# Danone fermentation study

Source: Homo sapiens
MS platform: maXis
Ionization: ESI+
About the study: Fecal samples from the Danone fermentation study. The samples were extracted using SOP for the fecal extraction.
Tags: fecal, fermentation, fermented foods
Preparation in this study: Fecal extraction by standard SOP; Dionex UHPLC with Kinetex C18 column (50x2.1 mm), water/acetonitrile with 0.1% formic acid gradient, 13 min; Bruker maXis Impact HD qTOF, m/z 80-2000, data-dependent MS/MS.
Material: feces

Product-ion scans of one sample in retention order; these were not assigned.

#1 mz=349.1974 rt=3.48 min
89.060, 9
103.034, 8
107.071, 9
119.087, 6
122.098, 7
129.071, 7
140.079, 8
149.061, 9
155.072, 8
156.039, 7
157.074, 8
159.114, 7
160.871, 7
163.052, 7
166.996, 8
177.022, 7
181.037, 6
181.118, 7
186.088, 6
199.042, 6
203.041, 6
215.017, 7
247.131, 16
249.068, 7
281.138, 7
301.050, 6
313.147, 6
319.887, 6
327.154, 6
329.130, 8
331.194, 9
340.185, 7
347.153, 7
347.185, 15
347.229, 7
349.198, 100

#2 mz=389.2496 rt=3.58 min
83.978, 3
84.910, 2
97.071, 3
109.098, 2
123.081, 5
128.070, 2
131.000, 2
143.106, 2
144.060, 3
149.059, 3
151.116, 3
161.130, 2
163.037, 2
165.060, 4
181.067, 2
193.104, 2
206.116, 2
210.084, 2
223.092, 3
234.054, 2
247.186, 3
273.069, 2
281.082, 2
295.101, 2
310.776, 2
319.166, 2
320.097, 2
329.097, 2
337.113, 3
338.115, 3
357.126, 2
358.138, 2
370.218, 2
387.184, 3
387.237, 5
389.249, 100

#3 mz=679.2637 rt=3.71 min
286.159, 3
335.185, 6
337.105, 47
338.104, 7
365.054, 3
365.136, 100
366.137, 23
367.196, 3
405.165, 3
463.275, 3
677.303, 4

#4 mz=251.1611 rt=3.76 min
85.066, 2
98.974, 2
125.097, 2
132.082, 2
151.051, 2
163.083, 3
163.107, 2
170.918, 2
174.999, 2
177.095, 2
177.122, 2
179.133, 2
183.023, 2
186.930, 2
189.046, 3
191.105, 3
193.032, 2
193.132, 2
193.164, 3
200.089, 2
200.954, 3
205.027, 2
207.118, 2
211.072, 2
216.892, 2
216.936, 2
220.085, 3
233.117, 2
233.153, 2
239.108, 2
241.801, 2
245.073, 1
251.163, 100

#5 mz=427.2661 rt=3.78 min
105.070, 8
127.030, 7
139.006, 8
151.112, 8
168.105, 9
198.047, 10
199.155, 12
217.069, 7
218.117, 9
228.974, 8
241.024, 9
251.161, 11
275.076, 10
281.049, 7
285.041, 7
285.140, 7
291.098, 8
294.001, 9
298.033, 8
317.166, 9
324.001, 7
327.112, 14
335.223, 8
348.036, 8
348.109, 11
352.091, 10
359.247, 8
365.029, 7
375.209, 9
383.091, 8
403.205, 8
409.220, 9
420.156, 8
425.212, 64
425.254, 21
427.265, 100

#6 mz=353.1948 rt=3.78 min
105.034, 10
112.991, 5
125.097, 5
131.001, 6
137.053, 8
137.091, 8
149.094, 5
168.107, 5
191.082, 7
197.008, 7
207.129, 7
219.058, 9
233.111, 5
243.053, 4
244.117, 6
267.100, 5
271.065, 8
273.138, 6
275.196, 8
277.218, 4
281.094, 5
291.127, 5
303.902, 9
306.208, 6
315.197, 6
319.079, 5
328.883, 5
333.173, 5
335.247, 7
337.237, 11
346.137, 7
351.119, 7
351.182, 23
351.213, 100
351.255, 7
353.194, 42

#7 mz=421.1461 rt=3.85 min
109.099, 3
163.110, 2
167.073, 2
181.056, 2
187.054, 2
191.129, 2
193.124, 2
216.123, 3
222.089, 3
227.136, 6
229.127, 3
245.137, 2
249.107, 4
249.232, 3
252.094, 2
269.172, 6
276.950, 2
282.085, 3
285.013, 3
285.160, 2
288.195, 2
294.213, 3
296.143, 3
323.130, 3
323.208, 2
330.144, 2
333.091, 2
339.083, 2
341.185, 3
342.678, 2
350.057, 2
351.257, 3
369.267, 4
407.288, 2
419.235, 12
421.147, 100

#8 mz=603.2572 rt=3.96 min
261.047, 3
261.108, 46
262.116, 7
365.137, 100
365.193, 4
366.142, 26
367.215, 7
447.662, 3
601.268, 4

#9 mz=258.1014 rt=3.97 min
79.056, 2
95.049, 3
99.074, 2
105.033, 31
117.091, 9
125.079, 3
128.103, 3
136.120, 3
148.048, 5
151.107, 3
160.990, 12
163.076, 28
164.079, 15
166.054, 3
179.000, 22
180.004, 5
185.068, 3
189.043, 2
191.055, 3
197.012, 68
197.081, 30
198.018, 4
206.087, 18
207.058, 3
209.066, 16
215.023, 60
215.076, 3
216.025, 8
219.072, 3
227.942, 3
238.029, 3
239.127, 5
239.163, 3
240.132, 7
255.048, 3
258.102, 100

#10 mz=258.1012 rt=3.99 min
80.872, 3
85.100, 3
99.077, 4
104.029, 3
105.032, 16
106.036, 3
106.056, 3
117.090, 6
123.047, 3
145.070, 5
145.984, 3
160.990, 12
163.076, 16
164.079, 16
165.078, 3
166.998, 3
173.051, 3
174.100, 3
179.003, 21
185.082, 3
191.051, 4
197.013, 25
197.083, 16
198.015, 3
206.090, 7
207.047, 3
209.069, 5
214.978, 4
215.025, 32
216.018, 7
221.111, 3
223.090, 3
232.014, 3
240.135, 13
255.054, 4
258.101, 100

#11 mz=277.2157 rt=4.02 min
79.053, 9
81.031, 11
92.056, 8
99.071, 7
109.103, 8
121.100, 21
131.081, 11
133.097, 13
135.118, 13
148.108, 9
151.080, 9
151.109, 9
156.039, 8
161.134, 8
163.110, 14
164.111, 8
176.069, 8
179.007, 19
181.129, 10
185.131, 8
186.007, 9
189.056, 10
201.128, 10
201.922, 12
203.114, 11
207.138, 15
217.201, 8
220.104, 10
221.140, 11
231.208, 12
233.113, 8
247.088, 20
249.081, 11
259.175, 14
259.207, 13
277.214, 100

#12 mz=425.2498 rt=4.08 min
111.126, 5
123.078, 5
124.990, 4
135.117, 4
139.114, 5
155.001, 4
161.049, 5
164.112, 5
175.095, 4
177.092, 5
194.083, 5
204.015, 4
213.000, 5
224.083, 4
225.021, 4
231.045, 9
285.081, 8
312.052, 5
318.978, 4
324.156, 4
328.199, 6
335.094, 5
351.214, 5
355.159, 4
356.918, 4
365.141, 5
371.163, 8
372.225, 5
379.088, 5
385.160, 4
387.207, 5
401.201, 5
405.215, 5
409.270, 4
423.224, 19
425.250, 100

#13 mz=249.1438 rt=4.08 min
97.104, 7
109.101, 11
123.113, 7
160.079, 14
162.847, 12
165.124, 10
177.126, 10
177.170, 7
179.005, 22
198.118, 10
201.005, 8
201.044, 8
215.021, 6
217.027, 6
221.061, 8
238.112, 8
238.933, 9
240.121, 9
245.109, 9
247.175, 7
249.146, 100

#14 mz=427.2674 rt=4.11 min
121.100, 11
127.073, 6
127.116, 6
133.095, 8
141.091, 7
146.107, 8
149.058, 44
155.106, 6
160.056, 7
188.078, 6
191.154, 7
193.007, 6
193.084, 6
195.102, 6
197.010, 7
203.094, 9
221.119, 5
233.093, 6
233.125, 5
239.086, 6
264.108, 5
275.054, 6
278.135, 6
293.121, 6
307.124, 9
308.033, 6
322.135, 6
323.232, 5
327.194, 6
387.207, 12
389.113, 6
405.183, 7
408.239, 13
410.204, 7
425.247, 74
427.268, 100

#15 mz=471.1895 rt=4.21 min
95.054, 5
107.069, 4
125.096, 7
161.961, 4
171.030, 4
183.097, 4
189.044, 5
197.122, 7
209.055, 6
210.106, 6
227.059, 15
227.125, 6
231.008, 5
234.000, 4
235.129, 5
245.070, 48
246.072, 8
261.109, 13
263.081, 34
264.088, 7
265.143, 4
276.993, 4
279.196, 5
284.090, 4
301.092, 23
314.154, 5
316.171, 5
319.106, 11
320.107, 6
355.189, 4
455.220, 7
467.131, 4
469.129, 4
469.198, 5
469.250, 8
471.192, 100

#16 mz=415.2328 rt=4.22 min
83.084, 11
91.052, 7
97.101, 14
99.040, 7
108.090, 7
125.097, 36
127.074, 9
135.082, 6
139.077, 9
151.081, 6
153.089, 8
171.100, 9
171.183, 8
175.100, 8
189.109, 18
197.008, 5
214.163, 5
214.924, 7
221.089, 6
223.070, 5
225.182, 6
227.130, 31
228.126, 14
230.128, 9
234.074, 7
240.136, 6
273.111, 7
284.170, 6
359.661, 6
369.219, 8
376.203, 6
396.273, 6
397.226, 11
398.227, 6
413.218, 23
415.236, 100

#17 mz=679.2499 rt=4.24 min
337.106, 51
338.108, 7
339.105, 4
364.657, 3
365.135, 100
366.141, 19
367.212, 3

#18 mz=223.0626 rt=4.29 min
95.051, 12
100.082, 10
117.088, 14
125.098, 13
133.017, 18
135.080, 14
137.017, 12
139.105, 18
143.055, 18
161.064, 20
161.090, 17
163.026, 21
173.940, 11
178.099, 15
183.083, 15
184.033, 10
191.001, 12
191.057, 11
193.101, 17
195.968, 10
196.972, 9
201.091, 17
207.030, 9
207.135, 15
208.004, 13
209.002, 38
210.012, 9
211.102, 18
218.077, 9
223.063, 100

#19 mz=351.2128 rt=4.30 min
81.072, 4
85.065, 2
105.032, 2
119.086, 2
120.077, 2
127.113, 2
132.012, 3
135.979, 2
145.099, 2
150.060, 2
156.110, 2
167.109, 4
171.094, 2
183.095, 2
186.053, 2
189.124, 2
192.106, 2
211.068, 2
211.133, 2
220.106, 3
230.001, 2
235.074, 2
243.153, 2
254.144, 2
265.139, 2
271.140, 2
278.145, 3
290.169, 2
291.678, 3
307.123, 2
319.188, 2
330.847, 2
333.195, 2
348.661, 3
349.201, 4
351.216, 100

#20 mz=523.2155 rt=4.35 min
91.056, 9
117.070, 9
123.082, 11
137.100, 13
149.059, 9
159.113, 11
177.103, 10
183.115, 9
186.123, 9
202.144, 10
209.084, 9
249.152, 9
266.141, 11
267.104, 10
292.106, 11
292.222, 11
301.092, 10
358.178, 9
365.147, 10
377.117, 9
378.144, 10
397.164, 11
409.944, 9
443.273, 9
463.187, 13
465.199, 10
478.065, 9
498.493, 18
498.996, 9
502.196, 13
503.341, 9
507.482, 10
517.248, 11
521.268, 26
521.342, 33
523.217, 100

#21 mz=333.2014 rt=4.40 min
97.100, 3
105.032, 6
109.099, 3
137.096, 3
149.021, 6
149.059, 100
149.099, 4
150.062, 13
154.948, 3
156.052, 3
174.093, 3
195.138, 4
197.012, 4
202.107, 4
210.911, 4
212.105, 4
233.111, 4
268.888, 4
322.145, 3
324.141, 5
331.163, 6
333.204, 19

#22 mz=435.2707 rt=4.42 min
86.098, 4
107.083, 7
109.068, 5
123.076, 6
135.108, 12
143.073, 5
145.102, 9
145.130, 4
149.059, 4
150.045, 5
157.084, 5
160.990, 5
162.019, 7
181.128, 5
205.125, 12
215.013, 5
223.047, 5
227.130, 4
249.148, 6
263.112, 6
269.010, 5
287.095, 5
295.172, 5
299.196, 5
308.165, 4
332.010, 5
354.216, 4
361.117, 5
371.067, 7
377.078, 5
391.430, 6
415.202, 11
417.180, 7
417.273, 6
433.256, 45
435.272, 100

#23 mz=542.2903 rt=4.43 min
111.056, 8
125.101, 13
139.085, 11
159.103, 9
162.110, 100
183.130, 7
184.113, 8
189.128, 7
194.066, 10
195.208, 7
213.156, 7
217.156, 10
227.058, 12
262.116, 8
284.973, 7
288.103, 7
310.161, 12
312.667, 8
319.114, 8
320.919, 11
326.201, 8
333.092, 7
337.081, 9
337.110, 14
341.237, 8
341.291, 10
373.190, 9
377.184, 8
449.153, 9
483.221, 10
498.501, 9
507.494, 24
510.113, 7
539.223, 11
540.199, 7
542.295, 32

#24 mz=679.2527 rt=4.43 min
337.106, 50
337.170, 4
338.109, 10
351.184, 5
364.180, 3
365.136, 100
366.134, 19
600.377, 3
629.558, 3
676.425, 5
677.378, 3
677.422, 4

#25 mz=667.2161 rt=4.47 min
337.105, 48
338.106, 12
353.099, 100
353.234, 6
354.101, 16

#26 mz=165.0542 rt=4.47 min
107.043, 9
121.029, 29
145.015, 7
146.058, 8
162.010, 6
165.057, 100

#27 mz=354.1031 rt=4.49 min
88.968, 15
97.101, 16
104.034, 21
105.030, 16
115.037, 17
135.049, 28
153.106, 19
161.080, 14
163.074, 17
171.081, 18
186.000, 13
191.068, 17
200.855, 15
205.090, 19
207.043, 16
229.048, 15
229.137, 13
230.118, 16
235.081, 17
240.222, 15
249.082, 19
257.073, 21
261.093, 15
262.127, 33
263.196, 17
270.097, 24
287.159, 14
291.221, 15
304.669, 20
311.124, 19
314.152, 15
317.215, 13
331.138, 30
332.132, 19
343.127, 18
354.104, 100

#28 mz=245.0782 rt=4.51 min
97.102, 5
105.032, 15
154.059, 7
163.073, 5
165.006, 5
175.094, 3
178.097, 5
181.091, 4
185.083, 5
185.129, 4
191.150, 6
202.072, 5
202.178, 3
209.158, 3
213.046, 3
217.950, 5
222.945, 3
223.030, 3
223.108, 5
224.063, 5
227.086, 4
232.102, 5
233.130, 4
234.105, 5
239.910, 4
245.080, 100

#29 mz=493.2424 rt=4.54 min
117.996, 8
127.112, 7
165.023, 7
167.064, 7
167.104, 7
173.082, 8
189.109, 14
191.000, 8
191.102, 9
209.013, 7
221.118, 9
223.997, 8
228.897, 7
241.115, 7
245.156, 9
286.177, 9
298.109, 7
302.138, 9
309.199, 7
330.685, 10
337.121, 13
353.092, 9
373.071, 9
375.795, 7
386.661, 10
392.725, 7
417.891, 9
423.200, 7
424.333, 7
432.185, 7
441.527, 10
451.057, 8
490.127, 7
491.222, 12
491.310, 20
493.240, 100

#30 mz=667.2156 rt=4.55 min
335.215, 4
337.105, 100
338.105, 12
339.113, 5
353.098, 96
354.101, 20
355.094, 3
